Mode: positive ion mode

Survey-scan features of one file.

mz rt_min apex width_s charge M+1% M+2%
338.547 3.60 2.8e1 2 - - -
597.153 3.60 2.3e1 5 - - -
609.590 3.60 1.9e1 3 - - -
112.017 3.60 1.0e1 5 - - -
693.077 3.61 5.7e1 4 - - -
680.056 3.61 3.9e1 3 - - -
595.134 3.61 1.9e1 4 - - -
142.962 3.61 1.0e1 5 - - -
130.159 3.62 2.1e1 2 - - -
112.957 3.64 1.2e1 5 - - -
201.009 3.66 1.3e1 5 - - -
114.973 3.68 1.4e1 10 - - -
173.131 3.68 1.3e1 3 - - -
147.120 3.68 1.0e1 3 - - -
147.043 3.69 3.1e1 4 - - -
263.144 3.70 1.9e1 4 - - -
115.959 3.70 1.6e1 6 - - -
667.328 3.70 1.0e1 6 - - -
128.954 3.72 3.9e1 6 - - -
111.021 3.72 3.2e1 4 - - -
128.950 3.74 4.4e1 19 - - -
110.015 3.74 1.1e1 7 - - -
114.969 3.75 1.3e1 3 - - -
183.102 3.75 1.1e1 2 - - -
112.018 3.75 1.7e1 3 - - -
667.842 3.75 1.5e1 7 - - -
245.185 3.76 4.2e1 2 - - -
155.000 3.76 2.4e1 3 - - -
743.196 3.77 5.6e1 4 - - -
115.964 3.77 1.2e1 3 - - -
681.063 3.80 5.2e1 5 - - -
338.547 3.80 4.4e1 8 - - -
635.057 3.80 3.7e1 3 - - -
318.198 3.80 2.4e1 4 - - -
1183.261 3.80 2.3e1 3 - - -
603.121 3.81 5.0e1 8 - - -
1216.194 3.81 2.6e1 6 - - -
186.961 3.81 2.6e1 4 - - -
1218.205 3.81 1.8e1 3 - - -
682.051 3.81 1.8e1 4 - - -
599.116 3.81 1.4e1 6 - - -
629.125 3.81 1.3e1 5 - - -
724.075 3.83 1.7e1 5 - - -
145.926 3.83 1.4e1 7 - - -
100.509 3.83 1.0e1 3 - - -
111.981 3.84 1.6e1 8 - - -
142.963 3.84 1.4e1 4 - - -
141.090 3.84 1.1e1 3 - - -
1217.220 3.85 2.7e1 6 - - -
609.606 3.85 2.4e1 6 - - -
461.115 3.85 2.4e1 5 - - -
186.956 3.86 1.6e1 3 - - -
1794.283 3.86 1.5e1 3 - - -
600.104 3.87 5.2e1 2 - - -
1200.213 3.87 2.3e1 3 - - -
593.122 3.88 2.2e1 3 - - -
1182.214 3.89 4.4e1 3 1 100 -
587.139 3.89 3.4e1 3 - - -
571.167 3.90 1.2e1 2 - - -
708.044 3.90 1.1e1 3 - - -
723.083 3.91 5.3e1 3 - - -
191.148 3.91 1.2e1 4 - - -
615.166 3.92 5.1e1 3 - - -
1277.229 3.92 4.5e1 3 - - -
627.162 3.92 2.2e1 3 - - -
128.949 3.94 3.3e1 5 - - -
130.967 3.96 3.8e1 15 - - -
154.998 3.96 2.3e1 8 - - -
201.008 3.97 1.7e1 3 - - -
177.052 3.97 2.1e1 5 - - -
158.002 3.97 1.3e1 5 - - -
582.147 3.98 4.3e1 4 - - -
186.958 3.98 3.0e1 6 - - -
110.014 3.98 1.3e1 3 - - -
114.973 3.98 1.0e1 5 - - -
338.061 3.99 1.7e1 3 - - -
632.294 4.00 3.0e1 3 - - -
406.180 4.02 1.8e1 3 - - -
186.955 4.02 3.3e1 6 - - -
444.139 4.02 1.2e1 2 - - -
111.982 4.02 1.1e1 4 - - -
201.012 4.02 1.1e1 5 - - -
128.953 4.03 4.1e1 14 - - -
416.234 4.03 2.0e1 3 - - -
112.013 4.03 1.3e1 6 - - -
432.280 4.04 3.0e1 3 - - -
102.090 4.04 2.7e1 15 - - -
112.965 4.04 1.0e1 2 - - -
664.070 4.05 3.6e1 2 - - -
445.110 4.05 1.9e1 5 - - -
618.064 4.06 4.4e1 3 - - -
593.130 4.06 1.3e1 6 - - -
640.275 4.08 1.3e1 6 - - -
733.048 4.08 5.0e1 3 - - -
304.162 4.08 3.6e1 4 - - -
436.007 4.09 5.6e1 4 - - -
612.168 4.11 4.2e1 4 - - -
151.040 4.12 3.6e1 3 - - -
581.148 4.12 2.6e1 3 - - -
141.057 4.14 1.6e1 3 - - -
1186.216 4.15 1.8e1 4 - - -
619.555 4.15 1.7e1 3 - - -
592.608 4.16 4.2e1 3 - - -
565.711 4.16 3.2e1 3 - - -
1151.273 4.16 3.0e1 3 - - -
603.113 4.16 2.6e1 4 - - -
618.566 4.16 2.2e1 4 - - -
667.061 4.16 1.8e1 4 - - -
591.602 4.17 4.8e1 4 - - -
665.072 4.17 4.1e1 3 - - -
330.549 4.17 3.8e1 4 - - -
310.033 4.17 2.6e1 5 - - -
664.063 4.18 5.7e1 4 - - -
169.973 4.18 1.1e1 8 - - -
128.950 4.20 4.5e1 12 - - -
100.509 4.21 1.2e1 4 - - -
493.130 4.22 5.4e1 3 - - -
757.217 4.22 4.4e1 5 1 47 -
655.185 4.23 5.8e1 4 - - -
610.268 4.23 4.7e1 8 - - -
757.207 4.23 4.6e1 5 1 45 -
169.972 4.23 1.5e1 3 - - -
184.977 4.24 1.0e1 5 - - -
530.031 4.27 1.4e1 5 - - -
340.081 4.27 1.0e1 3 - - -
595.737 4.28 4.2e1 4 - - -
594.154 4.28 2.2e1 7 - - -
647.088 4.28 1.6e1 5 - - -
1198.238 4.28 1.1e1 3 - - -
1245.248 4.29 4.2e1 3 - - -
325.041 4.29 2.4e1 5 - - -
169.978 4.30 9.5e0 4 - - -
536.222 4.30 4.0e1 3 - - -
128.953 4.33 5.0e1 13 - - -
201.004 4.33 1.5e1 10 - - -
100.508 4.33 1.0e1 6 - - -
593.149 4.34 2.3e1 7 - - -
110.014 4.34 1.6e1 4 - - -
111.019 4.35 3.8e1 15 - - -
608.950 4.35 1.5e1 4 - - -
112.015 4.35 2.4e1 3 - - -
111.978 4.35 1.5e1 6 - - -
142.960 4.36 1.0e1 5 - - -
110.019 4.37 1.2e1 13 - - -
197.079 4.38 4.9e1 3 - - -
536.229 4.38 4.8e1 4 - - -
105.033 4.38 4.2e1 3 - - -
147.046 4.38 2.7e1 3 - - -
406.554 4.38 1.5e1 3 - - -
755.182 4.39 3.9e1 4 - - -
185.992 4.39 9.6e0 6 - - -
772.191 4.40 2.0e1 4 - - -
421.057 4.41 2.8e1 4 - - -
1597.317 4.41 1.7e1 3 - - -
793.164 4.41 1.2e1 3 - - -
625.418 4.41 3.0e1 4 - - -
665.076 4.41 2.6e1 4 - - -
1302.251 4.42 5.7e1 2 - - -
464.124 4.42 3.9e1 3 - - -
1272.279 4.42 1.1e1 3 - - -
752.677 4.43 1.4e1 4 - - -
577.136 4.44 3.1e1 3 - - -
111.018 4.46 4.5e1 5 - - -
518.228 4.46 1.2e1 4 - - -
611.153 4.46 3.9e1 5 - - -
612.165 4.46 1.2e1 9 - - -
567.155 4.47 1.1e1 6 - - -
115.964 4.48 1.8e1 3 - - -
112.959 4.48 1.3e1 5 - - -
736.748 4.49 5.3e1 3 - - -
154.997 4.49 3.1e1 4 - - -
142.962 4.49 1.3e1 4 - - -
158.009 4.49 1.1e1 6 - - -
783.177 4.50 1.2e1 4 - - -
514.901 4.51 5.0e1 3 - - -
111.985 4.51 1.8e1 8 - - -
157.999 4.51 1.3e1 6 - - -
578.146 4.51 1.2e1 5 - - -
114.968 4.51 1.2e1 8 - - -
177.055 4.51 1.0e1 6 - - -
110.017 4.52 1.6e1 10 - - -
715.139 4.52 5.1e1 3 - - -
201.123 4.52 1.2e1 4 - - -
463.125 4.52 1.1e1 3 - - -
332.220 4.53 5.3e1 3 - - -
130.966 4.53 4.5e1 32 - - -
611.148 4.55 3.0e1 3 - - -
435.108 4.55 2.4e1 4 - - -
772.037 4.57 3.1e1 3 - - -
112.016 4.57 2.0e1 13 - - -
182.983 4.57 2.0e1 6 - - -
759.196 4.57 1.6e1 7 - - -
145.929 4.57 1.5e1 4 - - -
169.982 4.58 1.2e1 4 - - -
171.994 4.59 1.5e1 2 - - -
143.957 4.59 1.2e1 9 - - -
128.951 4.60 4.4e1 21 - - -
185.987 4.60 1.2e1 4 - - -
155.000 4.61 2.8e1 10 - - -
581.145 4.62 4.1e1 4 - - -
